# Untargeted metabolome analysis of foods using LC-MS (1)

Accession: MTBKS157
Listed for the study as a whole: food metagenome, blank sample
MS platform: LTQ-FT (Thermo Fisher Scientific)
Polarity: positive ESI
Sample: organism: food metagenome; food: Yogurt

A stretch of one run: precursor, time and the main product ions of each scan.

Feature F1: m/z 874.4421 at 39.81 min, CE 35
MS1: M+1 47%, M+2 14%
(857.5441,171)
(856.5090,999)
(839.5164,170)
(742.4974,456)
(725.4716,285)
(724.4100,230)
(655.4550,597)
(638.4102,490)
(637.6401,157)
(560.2828,87)
(542.2953,246)
(525.0986,741)
(443.3355,97)
(426.2480,160)

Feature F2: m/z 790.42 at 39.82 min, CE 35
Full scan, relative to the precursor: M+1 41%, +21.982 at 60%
(772.4395,175)
(757.6263,67)
(756.8251,316)
(720.2971,485)
(643.3412,903)
(625.3610,999)
(615.3654,122)
(607.3260,155)
(576.4111,99)
(544.3578,188)
(526.2833,124)
(512.2740,149)
(508.2744,117)
(429.1880,76)

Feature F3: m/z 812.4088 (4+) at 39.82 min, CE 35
(1999.3850,229)
(1990.3795,131)
(1988.0310,132)
(1958.2123,154)
(1207.4202,180)
(1149.7020,170)
(1117.6208,275)
(1065.7799,999)
(1048.1562,305)
(908.6837,311)
(834.5923,232)
(786.2780,229)
(710.8747,497)
(559.4117,340)

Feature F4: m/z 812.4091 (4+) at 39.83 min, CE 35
(1998.6858,144)
(1994.2249,182)
(1207.4412,202)
(1117.5612,257)
(1065.8524,999)
(1048.2438,460)
(1030.2737,129)
(908.8262,326)
(834.5325,236)
(786.4098,231)
(766.8389,141)
(710.9382,532)
(687.4158,150)
(559.5038,316)

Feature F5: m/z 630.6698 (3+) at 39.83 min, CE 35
(881.1011,86)
(880.2996,999)
(860.9102,25)
(807.1549,406)
(806.5004,534)
(787.4377,22)
(771.2387,190)
(707.6508,38)
(707.0262,58)
(601.9948,37)
(587.2343,512)
(578.1091,71)
(574.0838,36)
(538.1951,287)

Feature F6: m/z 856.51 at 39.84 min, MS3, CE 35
(839.4780,999)
(838.8566,306)
(821.5099,120)
(742.3487,36)
(724.4332,340)
(706.4758,210)
(638.2697,31)
(637.5102,292)
(609.2167,70)
(527.6132,35)
(525.4998,30)
(524.3870,266)
(496.4099,31)
(425.2937,135)

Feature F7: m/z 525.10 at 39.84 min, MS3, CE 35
(507.3398,104)
(497.3166,230)
(496.4904,105)
(426.0933,999)
(389.5544,34)
(323.3843,57)
(309.2921,28)
(297.0162,48)

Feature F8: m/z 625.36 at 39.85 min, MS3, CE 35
(607.3291,999)
(597.3935,190)
(580.2526,56)
(579.4967,98)
(526.4897,66)
(524.3591,47)
(512.2421,425)
(508.2540,101)
(494.2483,121)
(490.3017,67)
(413.1863,130)
(409.3046,60)
(395.3554,49)
(381.1462,44)

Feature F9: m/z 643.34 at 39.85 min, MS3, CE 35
(625.3755,999)
(615.4434,33)
(607.3946,187)
(599.4642,19)
(598.6002,36)
(526.2509,54)
(524.1268,42)
(512.2698,97)
(510.3807,42)
(508.4714,41)
(494.0232,23)
(490.1373,37)
(431.3419,38)
(429.2197,30)

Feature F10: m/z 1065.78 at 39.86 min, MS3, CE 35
(1047.7515,320)
(973.6191,257)
(917.7676,253)
(916.8660,279)
(908.7085,132)
(907.8705,136)
(859.5702,999)
(853.1134,147)
(850.6044,152)
(841.6163,271)
(813.0432,137)
(751.4361,170)
(744.7173,180)
(725.4708,409)

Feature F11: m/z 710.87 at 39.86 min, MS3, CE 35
(699.2599,36)
(696.6908,94)
(695.8130,39)
(687.2806,999)
(681.3536,129)
(614.2885,90)
(585.3360,48)
(511.9108,107)
(386.3085,93)
(340.1459,39)
(321.9955,62)

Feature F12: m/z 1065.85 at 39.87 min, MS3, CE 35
(1001.8997,192)
(1000.2666,191)
(973.7205,424)
(966.0867,192)
(955.5824,181)
(908.2980,316)
(860.1305,604)
(859.3831,999)
(850.5482,819)
(849.5963,221)
(829.6710,168)
(767.0902,195)
(744.5115,359)
(725.6158,400)

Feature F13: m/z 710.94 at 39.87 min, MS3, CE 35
(695.4645,232)
(693.9620,316)
(689.8254,398)
(689.0657,429)
(687.8428,253)
(687.2142,999)
(681.0220,474)
(649.3970,433)
(635.7140,807)
(584.7401,373)
(575.7805,291)
(532.3517,318)
(412.9426,611)
(353.2601,264)

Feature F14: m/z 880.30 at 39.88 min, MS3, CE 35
(871.1926,140)
(866.3652,149)
(862.6978,49)
(857.7928,53)
(848.2759,999)
(839.2360,183)
(830.7925,83)
(790.4133,70)
(780.6980,82)
(750.6571,75)
(749.8162,90)
(741.3721,88)
(718.6462,48)
(517.2665,50)

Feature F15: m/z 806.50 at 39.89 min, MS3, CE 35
(797.8404,103)
(792.6162,114)
(789.3770,125)
(774.6998,999)
(765.7848,187)
(760.5008,48)
(757.7972,49)
(756.9788,170)
(706.8864,44)
(690.4138,52)
(676.4344,192)
(672.2553,49)
(668.2160,87)
(635.5980,53)

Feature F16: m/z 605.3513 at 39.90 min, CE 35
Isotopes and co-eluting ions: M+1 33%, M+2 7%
(587.3619,257)
(569.3483,28)
(500.2639,739)
(482.2026,999)
(472.2592,59)
(464.1985,231)
(454.1924,38)
(419.1939,78)
(387.2169,80)
(369.2025,151)
(351.2122,50)
(306.1716,27)
(300.1705,15)
(201.0130,14)

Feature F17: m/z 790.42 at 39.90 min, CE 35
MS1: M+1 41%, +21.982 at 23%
(772.5834,199)
(756.9999,312)
(720.1595,260)
(643.3392,801)
(625.3531,999)
(615.3605,76)
(607.2962,195)
(597.3382,52)
(576.2852,89)
(544.3102,212)
(526.2997,120)
(512.1847,147)
(508.2664,84)
(429.3085,60)

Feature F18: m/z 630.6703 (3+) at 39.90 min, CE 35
(880.3274,999)
(860.7276,40)
(806.8058,898)
(796.6243,25)
(787.7374,33)
(771.2108,156)
(707.2460,82)
(615.7814,27)
(602.0035,22)
(587.2551,408)
(577.8179,64)
(574.2861,91)
(538.2218,259)
(279.1614,18)

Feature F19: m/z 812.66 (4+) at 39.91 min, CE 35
(1998.6902,370)
(1994.6672,241)
(1987.1794,375)
(1937.9060,219)
(1207.3727,155)
(1117.5197,379)
(1065.7567,999)
(1048.1833,213)
(908.7859,263)
(834.5812,270)
(786.3882,242)
(766.9138,186)
(710.8584,419)
(559.4290,361)

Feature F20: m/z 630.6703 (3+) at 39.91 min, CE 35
(1886.8844,196)
(880.2693,999)
(860.6028,26)
(806.6306,804)
(771.1352,198)
(707.0099,37)
(615.5113,21)
(602.1055,30)
(587.1937,464)
(577.6006,58)
(574.1549,77)
(538.1557,229)
(514.5046,28)
(279.2643,29)

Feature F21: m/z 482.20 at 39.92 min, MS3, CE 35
(465.3614,25)
(464.1287,494)
(454.2297,65)
(447.3048,15)
(437.2081,45)
(436.5278,30)
(435.6487,13)
(369.0331,999)
(351.1736,368)
(341.1982,22)
(334.2888,13)
(300.1488,38)
(296.2499,12)
(282.2713,20)

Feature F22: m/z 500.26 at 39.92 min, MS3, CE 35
(482.2122,999)
(472.3767,112)
(464.1712,369)
(455.0069,17)
(454.1615,36)
(441.0241,11)
(437.2208,11)
(436.2397,14)
(387.2065,63)
(369.2227,137)
(351.2222,19)
(300.2766,26)
(288.2944,19)
(282.3001,55)

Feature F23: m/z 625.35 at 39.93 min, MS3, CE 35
(607.3857,999)
(597.4506,261)
(580.1544,90)
(579.2614,97)
(526.3516,115)
(512.2672,525)
(508.2349,194)
(494.2954,133)
(490.1867,148)
(480.1212,94)
(429.2955,73)
(413.1794,154)
(411.1908,71)
(409.2109,76)

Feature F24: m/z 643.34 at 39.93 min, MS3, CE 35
(625.3579,999)
(615.4279,40)
(607.3245,189)
(597.0253,26)
(530.0117,25)
(525.8849,26)
(512.2237,56)
(508.3736,70)
(490.3573,26)
(480.2633,25)
(431.2685,28)
(429.3820,38)
(427.0803,48)
(409.3834,39)

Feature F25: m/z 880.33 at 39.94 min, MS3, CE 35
(871.2104,162)
(866.2498,147)
(862.8106,142)
(855.5460,103)
(849.0229,141)
(848.2205,999)
(840.2823,92)
(839.3453,362)
(835.0041,106)
(830.7921,103)
(798.3763,94)
(780.4940,117)
(750.0827,195)
(741.6288,215)

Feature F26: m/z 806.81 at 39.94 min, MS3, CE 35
(797.6972,242)
(792.6011,411)
(789.4208,89)
(775.0831,774)
(774.4586,999)
(765.8537,187)
(757.1940,285)
(742.7297,136)
(707.0924,65)
(676.8408,93)
(676.1859,85)
(667.9796,168)
(657.8287,129)
(644.5003,103)

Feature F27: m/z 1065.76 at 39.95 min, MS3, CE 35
(1001.9045,133)
(993.7152,232)
(973.7866,410)
(966.9347,93)
(962.5330,149)
(907.9894,179)
(871.0266,302)
(859.6630,999)
(850.5626,279)
(824.4738,196)
(803.1451,98)
(707.3526,200)
(664.6895,92)
(425.6624,107)

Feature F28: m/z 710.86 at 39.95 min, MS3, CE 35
(694.0430,98)
(688.8694,203)
(687.2635,999)
(644.3824,230)
(637.4308,406)
(636.0187,300)
(509.0044,357)
(444.1523,133)
(413.5134,86)
(386.2849,71)
(309.3667,92)

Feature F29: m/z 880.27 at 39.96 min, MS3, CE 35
(863.1578,56)
(862.4522,105)
(856.9833,55)
(848.2142,999)
(844.7090,80)
(840.1683,49)
(839.2415,256)
(806.8384,52)
(783.5146,41)
(780.4757,86)
(757.3791,64)
(750.0525,225)
(741.3958,55)
(730.9660,68)

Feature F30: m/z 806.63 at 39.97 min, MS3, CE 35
(797.5940,135)
(792.5641,172)
(788.9702,69)
(775.1299,463)
(774.4854,999)
(757.7063,73)
(756.8824,130)
(751.1122,105)
(676.4687,253)
(667.5369,237)
(657.5398,146)
(644.4599,107)
(635.7150,101)
(627.0082,85)

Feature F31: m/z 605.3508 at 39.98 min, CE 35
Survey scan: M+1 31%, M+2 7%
(587.3242,306)
(569.2866,30)
(500.1635,756)
(482.2036,999)
(472.3736,57)
(464.2226,261)
(454.2552,35)
(419.2440,82)
(401.3844,16)
(387.2654,71)
(369.1043,172)
(351.1595,41)
(306.0492,27)
(300.2004,18)

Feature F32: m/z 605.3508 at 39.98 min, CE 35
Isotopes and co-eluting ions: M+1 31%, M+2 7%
(588.4114,83)
(587.3380,332)
(569.2750,31)
(501.3324,149)
(500.2164,840)
(483.2302,188)
(482.2121,999)
(472.3743,63)
(465.1805,49)
(464.2221,203)
(454.2766,29)
(419.3134,70)
(387.2114,74)
(369.1219,128)

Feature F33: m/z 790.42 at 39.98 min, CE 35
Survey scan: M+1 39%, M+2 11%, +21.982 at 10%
(772.4219,165)
(756.8894,217)
(720.2883,411)
(702.4540,72)
(643.4179,821)
(625.4235,999)
(615.4662,64)
(607.2722,168)
(576.3482,86)
(544.3565,232)
(526.2608,108)
(512.2426,152)
(508.4327,66)
(429.3129,112)

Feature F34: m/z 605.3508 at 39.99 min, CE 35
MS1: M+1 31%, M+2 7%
(589.3516,268)
(588.3293,400)
(502.2750,389)
(501.2432,859)
(500.3304,253)
(484.2058,597)
(483.2466,999)
(482.2969,301)
(466.2452,153)
(465.1816,218)
(388.3309,79)
(371.1891,80)
(370.1184,156)
(369.1124,74)

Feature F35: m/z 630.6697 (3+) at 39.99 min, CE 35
(1864.0968,37)
(1804.2380,40)
(881.1260,167)
(880.2658,999)
(807.1396,326)
(806.5327,695)
(771.6812,107)
(770.9859,102)
(707.0816,87)
(615.7835,56)
(587.2390,518)
(577.7441,57)
(538.1722,196)
(514.6597,40)

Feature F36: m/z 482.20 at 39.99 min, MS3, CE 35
(465.3028,15)
(464.1971,391)
(454.2901,82)
(437.0069,30)
(436.0791,33)
(369.0505,999)
(351.1349,295)
(323.1401,13)
(306.2188,17)
(300.2271,34)
(282.2201,23)

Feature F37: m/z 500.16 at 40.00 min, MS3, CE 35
(482.2480,999)
(472.3099,118)
(464.1344,362)
(454.2624,37)
(437.1696,13)
(436.1778,15)
(401.1872,13)
(387.0417,25)
(369.7036,12)
(369.0534,159)
(351.2334,41)
(300.1761,28)
(282.2838,31)
(270.0256,13)

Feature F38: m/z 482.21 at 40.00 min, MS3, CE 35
(465.2321,29)
(464.1784,402)
(454.2721,87)
(437.2788,29)
(436.2887,49)
(419.0539,11)
(369.0520,999)
(351.0676,330)
(341.0685,20)
(306.1156,13)
(300.2411,24)
(282.1449,22)

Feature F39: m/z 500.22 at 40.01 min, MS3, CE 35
(482.3182,999)
(472.3686,95)
(464.2072,365)
(454.2930,48)
(436.0333,11)
(413.2422,10)
(387.2025,38)
(369.2413,135)
(351.2972,26)
(300.0714,13)
(282.3009,21)

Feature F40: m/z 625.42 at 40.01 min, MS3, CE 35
(607.3427,999)
(597.4013,330)
(589.2598,67)
(580.4833,63)
(579.6230,137)
(526.3101,55)
(524.4467,88)
(512.2674,677)
(508.2745,177)
(494.2870,57)
(490.2504,190)
(413.2224,98)
(411.1716,86)
(409.1458,118)

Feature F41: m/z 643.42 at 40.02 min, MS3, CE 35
(625.3422,999)
(615.3098,49)
(607.4391,240)
(580.3560,30)
(530.2089,43)
(526.4285,47)
(510.1330,37)
(508.1239,107)
(494.1932,51)
(431.2881,47)
(429.3148,37)
(413.2612,31)
(384.2626,26)
(382.9101,29)

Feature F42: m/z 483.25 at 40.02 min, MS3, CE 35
(465.1918,800)
(464.0722,33)
(455.4714,112)
(454.5542,45)
(439.3953,27)
(438.2246,32)
(437.1540,35)
(370.1594,999)
(369.2769,623)
(352.1602,366)
(351.5219,201)
(305.9598,30)
(300.7451,53)
(282.1550,47)

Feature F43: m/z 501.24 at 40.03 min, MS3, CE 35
(483.1904,999)
(473.1703,144)
(465.1663,255)
(455.3323,24)
(437.3119,31)
(387.3971,12)
(370.1371,106)
(368.9158,37)
(351.9910,42)
(300.2637,14)
(282.3415,23)

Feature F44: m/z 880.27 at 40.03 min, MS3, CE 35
(866.2856,126)
(863.1633,69)
(848.3144,999)
(845.0887,50)
(840.2159,67)
(839.1849,263)
(830.5035,99)
(797.4062,46)
(777.4590,55)
(774.7211,56)
(750.4291,124)
(736.1885,46)
(731.1011,77)
(717.7405,54)

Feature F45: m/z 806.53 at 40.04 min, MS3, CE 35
(797.8908,264)
(793.1144,113)
(792.4991,146)
(774.6437,999)
(765.7078,316)
(757.3594,269)
(748.7560,71)
(713.1071,62)
(707.2653,84)
(694.0032,63)
(676.9995,270)
(675.8350,98)
(657.8167,60)
(621.9164,110)

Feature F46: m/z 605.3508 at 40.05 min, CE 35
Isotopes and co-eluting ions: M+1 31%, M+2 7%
(587.3931,287)
(569.2939,35)
(500.2365,777)
(482.2997,999)
(472.3154,71)
(464.2032,273)
(454.2297,47)
(419.3287,83)
(401.3611,12)
(387.1837,82)
(369.0774,170)
(351.1243,49)
(306.2192,29)
(300.2623,15)

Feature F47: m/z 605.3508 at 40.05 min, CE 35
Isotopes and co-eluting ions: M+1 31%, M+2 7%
(588.3804,116)
(587.3217,341)
(501.2603,178)
(500.1960,867)
(483.2298,287)
(482.2097,999)
(472.2985,50)
(465.2542,77)
(464.1874,192)
(454.1297,24)
(419.2576,73)
(387.1976,67)
(369.1082,133)
(351.1739,40)

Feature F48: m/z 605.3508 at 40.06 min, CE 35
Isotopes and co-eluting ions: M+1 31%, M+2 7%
(589.4386,286)
(588.3806,374)
(502.2657,568)
(501.2473,810)
(500.3572,234)
(484.1946,612)
(483.2352,999)
(482.3516,291)
(466.2631,153)
(465.2609,192)
(420.2918,72)
(371.1850,94)
(370.0510,123)
(369.1553,69)

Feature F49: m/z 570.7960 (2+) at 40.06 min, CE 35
(879.5040,125)
(878.5207,338)
(679.1915,25)
(635.5263,64)
(634.4209,398)
(521.3445,46)
(508.3253,19)
(507.1465,63)
(479.2549,22)
(440.9431,29)
(439.9267,999)
(263.1007,56)
(245.1033,62)
(235.1638,33)

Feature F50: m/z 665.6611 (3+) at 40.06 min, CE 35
(1994.5081,148)
(1982.3397,172)
(1978.5487,226)
(1947.2239,232)
(1926.0150,233)
(1891.1407,369)
(868.2842,712)
(777.5525,382)
(746.2487,342)
(654.0034,162)
(600.8597,269)
(579.2617,999)
(487.0974,155)
(389.2672,344)

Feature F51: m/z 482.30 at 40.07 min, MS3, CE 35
(465.1971,22)
(464.1818,441)
(454.2501,72)
(437.2744,34)
(436.4111,34)
(369.0828,999)
(367.5621,12)
(352.0814,13)
(351.0507,342)
(341.2569,10)
(333.9756,19)
(306.3107,16)
(300.2255,34)
(282.3039,27)

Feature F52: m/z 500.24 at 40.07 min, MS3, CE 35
(482.2127,999)
(472.2993,90)
(464.1616,412)
(454.5268,16)
(453.9072,38)
(387.2044,41)
(369.0988,145)
(351.2617,36)
(341.2509,15)
(300.2755,14)
(282.2117,19)

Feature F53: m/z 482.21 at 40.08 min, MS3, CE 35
(465.2000,32)
(464.1967,411)
(454.1212,68)
(437.3700,25)
(436.3058,44)
(419.1860,22)
(369.0800,999)
(351.1607,270)
(323.0974,11)
(306.2055,19)
(300.2083,33)
(282.2286,31)

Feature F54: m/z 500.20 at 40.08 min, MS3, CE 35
(482.2936,999)
(472.3120,95)
(464.2394,323)
(454.3492,42)
(387.1330,51)
(369.1750,127)
(350.9854,39)
(300.1598,29)
(282.2207,27)

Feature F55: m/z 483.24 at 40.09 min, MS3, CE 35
(466.0756,43)
(465.3415,583)
(464.6642,123)
(455.2320,204)
(438.1688,25)
(437.1145,68)
(370.1393,999)
(369.2561,567)
(353.1971,15)
(352.1801,366)
(351.2984,181)
(342.0356,47)
(334.0321,20)
(325.2578,16)

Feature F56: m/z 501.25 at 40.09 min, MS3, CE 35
(483.2405,999)
(473.4006,85)
(465.1561,311)
(455.5553,15)
(454.8601,18)
(438.2645,23)
(436.9863,13)
(388.2384,17)
(370.2137,59)
(369.1201,82)
(352.1864,27)
(334.5533,12)
(300.3626,17)
(283.4155,12)

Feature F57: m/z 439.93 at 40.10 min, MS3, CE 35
(431.9248,20)
(431.2588,97)
(399.2917,13)
(373.7571,47)
(342.2128,26)
(317.8022,256)
(273.6053,12)
(246.1303,40)
(245.0282,999)
(218.2809,31)
(217.0745,412)
(169.6139,12)

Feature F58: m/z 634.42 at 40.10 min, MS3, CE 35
(617.4251,914)
(616.4299,199)
(599.2002,33)
(520.4658,108)
(503.3743,30)
(502.4504,999)
(484.3190,69)
(480.4123,250)
(393.4761,46)
(365.1497,41)
(337.2559,46)
(270.3403,81)
(253.0883,33)
(252.0481,58)

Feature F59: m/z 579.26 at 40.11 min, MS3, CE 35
(533.3968,54)
(489.7990,105)
(486.6435,60)
(479.9175,406)
(466.3617,114)
(431.2477,199)
(415.6411,71)
(398.3680,82)
(389.9810,667)
(389.2496,999)
(380.2285,338)
(303.4375,81)
(245.1355,221)
(217.3450,145)

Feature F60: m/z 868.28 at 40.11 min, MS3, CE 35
(819.7196,92)
(810.4515,48)
(777.6253,92)
(760.5485,27)
(746.6458,672)
(745.9332,999)
(714.6037,44)
(633.4761,277)
(615.4244,176)
(585.3069,54)
(389.4092,52)
(372.1427,26)
(371.1808,46)
(273.3050,25)

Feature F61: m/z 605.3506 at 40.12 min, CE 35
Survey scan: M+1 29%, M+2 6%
(588.3929,91)
(587.3352,340)
(569.2446,34)
(501.2925,173)
(500.2128,890)
(483.2277,224)
(482.2224,999)
(472.2814,59)
(465.1738,42)
(464.1981,221)
(419.2900,76)
(387.2602,71)
(369.0662,161)
(351.1279,36)

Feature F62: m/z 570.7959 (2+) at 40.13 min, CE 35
(879.5430,76)
(878.5328,293)
(781.4252,19)
(635.3641,45)
(634.4326,246)
(521.3870,26)
(507.1663,54)
(505.0204,12)
(441.0480,13)
(439.8975,999)
(263.0459,58)
(245.0559,54)
(235.2052,20)
(217.0376,16)

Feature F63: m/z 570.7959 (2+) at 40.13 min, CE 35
(879.5334,118)
(878.5185,287)
(781.5794,22)
(635.4842,75)
(634.4266,258)
(521.5907,24)
(508.2805,11)
(507.2692,54)
(480.1461,11)
(440.9468,40)
(439.9767,999)
(263.0898,71)
(245.0628,43)
(235.1752,31)

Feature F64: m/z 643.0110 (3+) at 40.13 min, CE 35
(874.2129,50)
(820.2796,42)
(819.2538,999)
(818.5699,879)
(810.1603,52)
(791.2642,37)
(790.2521,225)
(742.0257,30)
(685.5620,41)
(684.8837,33)
(635.6729,72)
(631.7599,459)
(625.3879,37)
(292.1502,71)

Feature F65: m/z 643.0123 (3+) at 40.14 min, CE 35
(1888.3298,97)
(1855.6112,46)
(1799.9602,18)
(874.4327,17)
(818.8077,999)
(810.6536,24)
(810.0137,23)
(790.7871,41)
(790.0651,83)
(635.5498,36)
(631.6407,286)
(626.8804,23)
(578.9252,16)
(292.1124,57)

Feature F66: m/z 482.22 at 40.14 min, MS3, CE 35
(465.1606,35)
(464.1721,491)
(454.0981,63)
(437.1706,24)
(435.9816,25)
(419.2650,15)
(369.0283,999)
(351.2288,311)
(350.5448,45)
(341.1532,12)
(322.8611,15)
(306.2149,21)
(300.2863,49)
(282.2052,44)

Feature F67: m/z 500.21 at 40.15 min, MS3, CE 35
(482.2220,999)
(472.3850,132)
(465.0222,11)
(464.1853,368)
(454.2321,57)
(437.0374,18)
(435.8530,26)
(387.0791,50)
(369.1788,128)
(351.2531,31)
(350.5449,14)
(341.2256,14)
(300.2413,25)
(282.2384,36)

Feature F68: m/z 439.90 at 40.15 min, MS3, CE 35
(431.1428,134)
(399.2016,31)
(391.9048,27)
(391.2676,32)
(374.1616,57)
(317.7801,283)
(260.5854,18)
(246.1458,62)
(245.1436,999)
(218.1092,48)
(217.1865,470)

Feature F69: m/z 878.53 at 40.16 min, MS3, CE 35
(861.9120,54)
(861.2729,222)
(843.9278,21)
(764.5438,15)
(746.4073,228)
(728.3994,42)
(700.4343,15)
(634.4733,999)
(617.3348,179)
(609.2861,15)
(502.4431,116)
(467.4650,25)
(365.3292,33)
(270.2241,28)

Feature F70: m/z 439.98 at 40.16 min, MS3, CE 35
(431.2828,63)
(423.6701,14)
(391.4280,37)
(384.9003,11)
(382.8170,14)
(373.7213,71)
(318.3855,85)
(317.7718,274)
(246.1139,49)
(245.0656,999)
(218.1633,99)
(217.2330,420)

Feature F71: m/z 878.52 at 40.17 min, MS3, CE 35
(861.5809,240)
(781.5544,33)
(764.3726,24)
(763.4199,14)
(747.1317,27)
(746.5109,319)
(728.4672,15)
(634.3945,999)
(624.0577,24)
(617.3875,107)
(609.4785,45)
(502.3893,81)
(365.0701,27)
(364.3443,23)

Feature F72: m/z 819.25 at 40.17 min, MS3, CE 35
(810.7845,770)
(810.0305,999)
(802.4180,251)
(801.3968,483)
(761.7444,177)
(759.4786,154)
(752.8733,343)
(743.4778,119)
(685.2875,488)
(645.6822,178)
(644.5097,519)
(627.6099,118)
(577.3700,194)
(480.4763,146)

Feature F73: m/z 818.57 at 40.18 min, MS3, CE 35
(810.6435,312)
(809.9670,564)
(801.3934,999)
(761.4097,237)
(752.9600,346)
(752.3524,369)
(685.5898,213)
(684.9293,565)
(676.7906,295)
(645.4762,206)
(644.5610,688)
(627.5427,455)
(577.2375,362)
(480.5084,267)

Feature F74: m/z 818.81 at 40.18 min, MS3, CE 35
(810.7347,260)
(810.0091,999)
(801.1807,471)
(759.7490,201)
(752.5433,402)
(684.9427,192)
(645.6197,145)
(644.5126,795)
(635.5292,145)
(627.5625,211)
(594.2901,131)
(577.3993,381)
(532.2118,124)
(464.3724,125)

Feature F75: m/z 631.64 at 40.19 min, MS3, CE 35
(623.4533,235)
(620.3290,999)
(618.8362,641)
(616.2906,226)
(606.4274,258)
(594.0230,531)
(578.7003,370)
(559.0777,250)
(524.4145,514)
(522.4840,489)
(521.8306,918)
(513.4160,468)
(423.9935,257)
(314.0808,403)

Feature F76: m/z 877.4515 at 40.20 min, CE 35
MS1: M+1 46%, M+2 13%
(859.4267,150)
(730.3682,918)
(712.3815,999)
(702.3488,54)
(694.2888,371)
(684.2921,46)
(677.4127,112)
(676.5550,47)
(631.3207,215)
(613.3288,233)
(595.3179,120)
(498.2864,48)
(480.3099,54)
(463.2026,48)

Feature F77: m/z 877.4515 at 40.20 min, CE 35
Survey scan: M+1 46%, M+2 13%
(859.4119,118)
(731.4737,203)
(730.3594,999)
(713.3782,218)
(712.3820,972)
(702.3710,60)
(695.3605,69)
(694.3506,308)
(677.3547,94)
(632.4055,49)
(631.3342,204)
(614.3028,52)
(613.2604,232)
(595.3305,96)

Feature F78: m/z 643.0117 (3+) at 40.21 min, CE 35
(1925.6288,24)
(1904.1873,50)
(819.6441,162)
(818.8312,999)
(810.0569,38)
(790.3427,122)
(685.3964,28)
(635.5977,42)
(632.1218,149)
(631.5027,105)
(583.1281,24)
(578.9389,25)
(292.1898,40)
(275.1234,26)

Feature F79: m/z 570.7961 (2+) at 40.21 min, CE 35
(879.6096,65)
(878.4957,367)
(781.4718,23)
(635.4411,44)
(634.4207,293)
(521.3887,27)
(507.2121,58)
(479.1684,22)
(441.1592,17)
(439.8901,999)
(263.0794,49)
(245.0600,57)
(235.1587,35)
(217.1895,25)

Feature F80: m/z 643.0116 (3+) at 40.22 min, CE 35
(1928.3993,22)
(1926.0082,47)
(1856.2709,23)
(819.1641,611)
(818.5573,999)
(810.0095,43)
(790.2565,155)
(685.2319,63)
(635.4109,30)
(631.5887,336)
(627.0657,38)
(625.6647,35)
(578.8401,27)
(292.1749,65)

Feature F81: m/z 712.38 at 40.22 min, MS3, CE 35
(695.3915,27)
(694.4186,999)
(693.7979,56)
(684.3745,89)
(677.3903,28)
(676.4333,172)
(666.3456,30)
(613.2664,235)
(595.3366,189)
(581.3567,30)
(577.3051,89)
(512.1691,38)
(498.3289,48)
(480.3038,44)

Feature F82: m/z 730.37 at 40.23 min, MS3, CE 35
(712.3754,999)
(702.2868,36)
(694.2432,189)
(676.4424,28)
(666.3477,19)
(613.2507,91)
(597.4272,22)
(595.3144,43)
(581.2766,29)
(516.1481,22)
(514.5307,21)
(511.9661,18)
(498.3508,28)
(496.1985,47)

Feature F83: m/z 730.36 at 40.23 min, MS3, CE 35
(712.3724,999)
(702.3386,41)
(694.3601,203)
(684.2142,35)
(676.3495,33)
(613.2909,89)
(597.2991,26)
(595.1577,48)
(577.2625,26)
(516.1184,24)
(514.3273,38)
(512.2627,26)
(498.2224,26)
(496.1960,42)

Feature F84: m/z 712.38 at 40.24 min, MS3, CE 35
(694.4464,999)
(684.3015,89)
(677.3355,31)
(676.4063,135)
(668.3144,29)
(666.2137,37)
(613.3010,304)
(595.2187,229)
(581.3158,37)
(578.0948,37)
(577.3149,60)
(498.2326,41)
(480.2134,51)
(379.1900,33)

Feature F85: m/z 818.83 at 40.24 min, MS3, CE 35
(811.0325,116)
(810.1053,999)
(802.1079,145)
(801.3266,303)
(761.8954,101)
(759.4863,87)
(752.8636,261)
(743.8316,114)
(685.2977,304)
(645.5673,85)
(644.5380,344)
(635.5488,170)
(627.4141,118)
(464.1542,104)

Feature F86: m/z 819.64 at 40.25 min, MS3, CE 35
(810.5395,999)
(801.6440,252)
(762.0522,127)
(753.1064,242)
(744.3227,200)
(685.5214,110)
(645.5315,135)
(644.5980,297)
(579.4713,107)
(577.3094,73)
(532.3202,69)
(481.5918,67)
(464.3635,71)
(367.2691,136)

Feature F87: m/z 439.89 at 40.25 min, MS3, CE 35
(431.1353,124)
(391.3107,25)
(383.0620,39)
(342.2140,26)
(318.4269,60)
(317.7905,193)
(270.0681,14)
(246.4770,68)
(245.8289,98)
(245.0011,999)
(232.8096,26)
(217.1748,450)

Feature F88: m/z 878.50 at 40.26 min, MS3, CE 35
(861.6840,149)
(860.7705,56)
(859.9747,36)
(746.4328,161)
(718.7144,35)
(634.4797,999)
(617.2512,143)
(609.5402,25)
(530.3909,26)
(519.8228,29)
(502.4719,135)
(484.3773,15)
(480.3738,52)
(364.3779,19)

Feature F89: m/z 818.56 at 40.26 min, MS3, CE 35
(810.1863,999)
(801.6643,517)
(800.9428,243)
(761.9786,188)
(759.3858,120)
(752.8276,653)
(743.8912,150)
(685.3015,277)
(644.4577,481)
(635.4471,135)
(627.5096,183)
(626.6006,122)
(577.3969,203)
(367.0907,118)

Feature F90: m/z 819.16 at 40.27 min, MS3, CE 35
(810.8685,77)
(810.0056,999)
(801.2915,192)
(761.4799,155)
(759.5663,83)
(753.1302,133)
(744.1970,98)
(685.1338,306)
(667.7702,110)
(644.6110,334)
(627.5910,166)
(594.4188,93)
(578.7982,100)
(561.9991,81)

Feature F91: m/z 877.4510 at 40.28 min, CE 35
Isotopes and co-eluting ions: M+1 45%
(859.4034,151)
(730.4298,873)
(712.3458,999)
(702.4346,52)
(694.2980,248)
(684.2625,51)
(677.3035,90)
(631.3772,197)
(613.3242,249)
(595.1976,131)
(516.2809,53)
(498.3198,45)
(480.3120,40)
(463.2062,50)
